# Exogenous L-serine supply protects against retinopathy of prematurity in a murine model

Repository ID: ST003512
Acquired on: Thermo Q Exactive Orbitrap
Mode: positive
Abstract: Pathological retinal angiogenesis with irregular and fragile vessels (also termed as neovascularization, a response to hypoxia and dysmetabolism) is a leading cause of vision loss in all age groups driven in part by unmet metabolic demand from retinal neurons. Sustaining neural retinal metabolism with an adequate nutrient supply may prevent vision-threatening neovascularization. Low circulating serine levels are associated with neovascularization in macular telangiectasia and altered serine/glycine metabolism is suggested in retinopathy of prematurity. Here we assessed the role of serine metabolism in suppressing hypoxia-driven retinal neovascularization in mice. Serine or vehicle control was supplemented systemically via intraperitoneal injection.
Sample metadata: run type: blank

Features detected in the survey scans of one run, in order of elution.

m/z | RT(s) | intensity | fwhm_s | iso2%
240.9896 | 796 | 2.6e4 | 84 | -
318.9668 | 796 | 1.4e4 | 48 | -
290.1451 | 796 | 9.3e3 | 59 | -
112.0758 | 796 | 6.8e3 | 156 | -
78.3569 | 796 | 6.2e3 | 73 | -
131.1177 | 796 | 5.8e3 | 77 | -
230.1393 | 796 | 5.6e3 | 38 | -
204.0432 | 798 | 7.7e3 | 119 | -
184.0599 | 798 | 7.1e3 | 118 | -
111.0806 | 798 | 6.3e3 | 12 | -
365.1045 | 799 | 1.8e4 | 200 | -
427.0944 | 800 | 4.3e4 | 11 | -
320.2423 | 800 | 6.5e3 | 16 | -
431.1015 | 802 | 1.2e4 | 10 | -
449.0765 | 802 | 8.9e3 | 11 | -
212.8964 | 802 | 6.7e3 | 103 | -
354.8972 | 802 | 6.1e3 | 40 | -
180.8939 | 803 | 6.7e3 | 38 | -
145.0132 | 805 | 3.1e4 | 30 | -
204.0138 | 805 | 5.6e3 | 19 | -
291.1291 | 806 | 1.7e4 | 10 | -
217.9496 | 806 | 1.4e4 | 156 | -
114.1125 | 806 | 6.2e3 | 15 | -
262.9061 | 807 | 9.8e3 | 106 | -
215.1748 | 807 | 6.6e3 | 29 | -
250.0855 | 807 | 6.3e3 | 10 | -
399.3461 | 807 | 5.9e3 | 10 | -
96.9955 | 809 | 6.7e3 | 22 | -
244.0922 | 809 | 5.9e3 | 33 | -
175.1437 | 809 | 5.8e3 | 12 | -
113.0347 | 809 | 5.7e3 | 15 | -
145.0140 | 810 | 2.8e4 | 6 | -
144.9510 | 810 | 2.6e4 | 14 | -
300.8909 | 810 | 1.5e4 | 99 | -
360.8574 | 810 | 7.2e3 | 92 | -
122.0080 | 810 | 6.8e3 | 51 | -
94.0655 | 810 | 6.3e3 | 21 | -
177.9571 | 812 | 9.1e3 | 96 | -
112.0952 | 812 | 6.1e3 | 48 | -
276.1659 | 813 | 7.2e3 | 65 | -
311.2613 | 813 | 6.4e3 | 26 | -
276.1546 | 816 | 1.2e4 | 34 | -
421.1021 | 816 | 8.1e3 | 39 | -
289.1610 | 816 | 7.4e3 | 63 | -
110.0602 | 816 | 6.7e3 | 36 | -
78.3576 | 816 | 6.1e3 | 15 | -
304.1606 | 817 | 1.9e4 | 37 | -
439.1413 | 817 | 1.5e4 | 84 | -
194.1018 | 817 | 7.5e3 | 124 | -
84.6680 | 817 | 6.8e3 | 22 | -
244.1901 | 817 | 6.7e3 | 173 | -
307.5840 | 818 | 2.9e4 | 10 | -
326.0557 | 818 | 2.2e4 | 10 | -
657.1220 | 818 | 1.0e4 | 11 | -
108.0558 | 818 | 7.2e3 | 13 | -
124.9998 | 818 | 6.7e3 | 23 | -
78.9848 | 818 | 6.1e3 | 43 | -
308.0801 | 820 | 1.5e4 | 10 | -
484.1158 | 820 | 6.1e3 | 8 | -
124.1120 | 821 | 6.1e3 | 21 | -
122.1056 | 821 | 6.0e3 | 44 | -
212.1638 | 821 | 5.6e3 | 8 | -
246.1554 | 823 | 3.6e4 | 62 | -
340.0271 | 823 | 7.6e3 | 17 | -
284.0318 | 823 | 5.6e3 | 19 | -
206.0547 | 824 | 2.3e4 | 25 | -
199.1422 | 824 | 1.1e4 | 25 | -
184.0282 | 824 | 6.1e3 | 16 | -
195.9677 | 825 | 7.3e3 | 211 | -
169.1331 | 827 | 7.5e3 | 210 | -
224.9875 | 827 | 5.8e3 | 11 | -
100.0396 | 827 | 5.6e3 | 25 | -
227.1132 | 828 | 1.9e4 | 14 | -
296.9608 | 829 | 6.9e3 | 107 | -
259.1897 | 829 | 6.1e3 | 40 | -
177.1270 | 829 | 5.8e3 | 26 | -
243.0734 | 831 | 1.4e4 | 28 | -
382.3154 | 831 | 5.7e3 | 8 | -
192.1589 | 831 | 5.6e3 | 14 | -
444.0307 | 832 | 3.9e4 | 19 | -
223.0741 | 832 | 2.3e4 | 11 | -
232.1398 | 832 | 2.2e4 | 57 | -
145.0969 | 832 | 7.4e3 | 70 | -
94.0655 | 832 | 7.0e3 | 95 | -
314.2682 | 832 | 6.1e3 | 16 | -
303.1179 | 832 | 5.9e3 | 23 | -
105.9536 | 834 | 4.2e4 | 21 | -
466.0129 | 834 | 1.1e4 | 22 | -
262.1502 | 834 | 1.0e4 | 72 | -
245.0559 | 834 | 9.9e3 | 12 | -
316.2838 | 834 | 6.2e3 | 39 | -
134.1174 | 834 | 5.6e3 | 21 | -
112.0395 | 835 | 7.7e3 | 118 | -
265.0553 | 835 | 6.9e3 | 25 | -
204.1338 | 835 | 6.5e3 | 23 | -
176.0913 | 835 | 6.4e3 | 120 | -
184.0600 | 835 | 6.3e3 | 69 | -
142.0497 | 835 | 5.8e3 | 15 | -
140.0816 | 836 | 6.9e3 | 202 | -
340.8834 | 836 | 6.5e3 | 105 | -
164.0666 | 836 | 5.8e3 | 15 | -
100.0509 | 836 | 5.6e3 | 23 | -
236.9975 | 838 | 7.4e3 | 94 | -
215.0156 | 839 | 3.4e4 | 66 | -
145.0127 | 839 | 2.4e4 | 22 | -
202.9210 | 839 | 6.3e3 | 11 | -
292.1202 | 839 | 5.9e3 | 55 | -
144.9502 | 840 | 2.8e4 | 48 | -
298.9019 | 840 | 1.8e4 | 198 | -
185.1168 | 840 | 6.4e3 | 216 | -
159.0469 | 840 | 5.6e3 | 21 | -
122.0568 | 842 | 5.9e3 | 46 | -
218.1494 | 843 | 2.9e4 | 61 | -
146.9476 | 843 | 1.3e4 | 51 | -
352.0421 | 843 | 8.9e3 | 10 | -
170.1535 | 843 | 6.4e3 | 8 | -
276.1071 | 843 | 5.8e3 | 54 | -
164.9297 | 845 | 1.9e4 | 146 | -
250.0927 | 845 | 1.7e4 | 29 | -
251.0315 | 845 | 6.1e3 | 72 | -
88.1125 | 846 | 2.3e4 | 401 | -
111.1170 | 846 | 6.9e3 | 27 | -
187.1436 | 846 | 6.9e3 | 52 | -
200.0580 | 846 | 6.8e3 | 43 | -
124.1121 | 846 | 6.3e3 | 18 | -
375.1179 | 846 | 5.7e3 | 5 | -
330.0599 | 847 | 1.3e4 | 11 | -
313.0334 | 847 | 8.4e3 | 12 | -
244.1901 | 847 | 8.0e3 | 117 | -
865.2910 | 847 | 7.0e3 | 14 | -
204.0433 | 847 | 7.0e3 | 35 | -
224.0480 | 847 | 6.1e3 | 44 | -
195.0872 | 847 | 6.0e3 | 48 | -
96.9956 | 849 | 6.6e3 | 25 | -
192.1590 | 849 | 5.5e3 | 8 | -
288.2022 | 850 | 8.0e3 | 197 | -
180.9035 | 850 | 6.7e3 | 95 | -
144.9510 | 851 | 2.6e4 | 15 | -
146.9484 | 851 | 1.2e4 | 17 | -
298.0960 | 851 | 8.1e3 | 32 | -
242.9067 | 851 | 7.6e3 | 174 | -
232.1649 | 853 | 8.5e3 | 63 | -
133.9945 | 853 | 5.5e3 | 41 | -
276.1546 | 854 | 9.7e3 | 11 | -
75.0559 | 854 | 7.9e3 | 25 | -
401.1394 | 854 | 7.4e3 | 22 | -
84.6675 | 854 | 6.6e3 | 59 | -
225.1955 | 854 | 5.6e3 | 81 | -
145.0135 | 856 | 2.9e4 | 28 | -
74.1085 | 856 | 9.0e3 | 29 | -
118.0319 | 856 | 7.4e3 | 238 | -
179.9774 | 856 | 6.0e3 | 8 | -
134.1174 | 856 | 5.7e3 | 8 | -
122.1056 | 856 | 5.6e3 | 181 | -
299.2573 | 856 | 5.6e3 | 23 | -
371.6039 | 857 | 1.1e4 | 7 | -
259.1223 | 857 | 7.0e3 | 103 | -
311.2614 | 857 | 6.3e3 | 39 | -
200.0580 | 857 | 5.9e3 | 8 | -
352.9082 | 858 | 6.7e3 | 14 | -
99.0808 | 858 | 5.6e3 | 41 | -
177.0573 | 861 | 6.2e3 | 62 | -
78.3566 | 863 | 6.5e3 | 112 | -
225.0414 | 864 | 5.6e3 | 7 | -
113.0540 | 865 | 6.5e3 | 103 | -
184.1804 | 865 | 6.3e3 | 19 | -
252.9965 | 865 | 5.8e3 | 29 | -
399.3460 | 865 | 5.7e3 | 54 | -
156.1492 | 867 | 7.6e3 | 227 | -
112.0952 | 867 | 6.2e3 | 15 | -
229.0678 | 867 | 5.9e3 | 7 | -
158.9216 | 868 | 8.1e3 | 117 | -
129.1021 | 871 | 3.7e4 | 98 | -
158.1172 | 871 | 8.0e3 | 280 | -
243.2061 | 871 | 6.2e3 | 85 | -
180.0439 | 871 | 6.2e3 | 43 | -
224.9875 | 872 | 7.0e3 | 40 | -
114.1110 | 872 | 6.6e3 | 77 | -
236.8987 | 874 | 1.2e4 | 156 | -
124.1121 | 874 | 6.7e3 | 27 | -
264.0365 | 874 | 6.4e3 | 62 | -
322.8466 | 874 | 5.8e3 | 36 | -
206.0242 | 876 | 7.8e3 | 161 | -
164.1359 | 876 | 6.5e3 | 41 | -
382.3154 | 876 | 5.6e3 | 44 | -
259.1896 | 878 | 7.2e3 | 12 | -
222.0242 | 878 | 6.9e3 | 40 | -
210.1959 | 878 | 6.4e3 | 72 | -
200.0579 | 878 | 5.7e3 | 16 | -
145.0127 | 880 | 2.0e4 | 11 | -
433.3304 | 880 | 5.6e3 | 21 | -
353.9352 | 882 | 6.6e3 | 41 | -
105.9536 | 885 | 3.7e4 | 7 | -
250.0856 | 885 | 5.6e3 | 26 | -
221.8290 | 885 | 5.6e3 | 49 | -
74.1085 | 889 | 9.1e3 | 34 | -
145.0133 | 890 | 2.7e4 | 18 | -
464.0805 | 890 | 2.5e4 | 8 | -
537.0979 | 890 | 6.6e3 | 11 | -
159.0468 | 890 | 5.7e3 | 19 | -
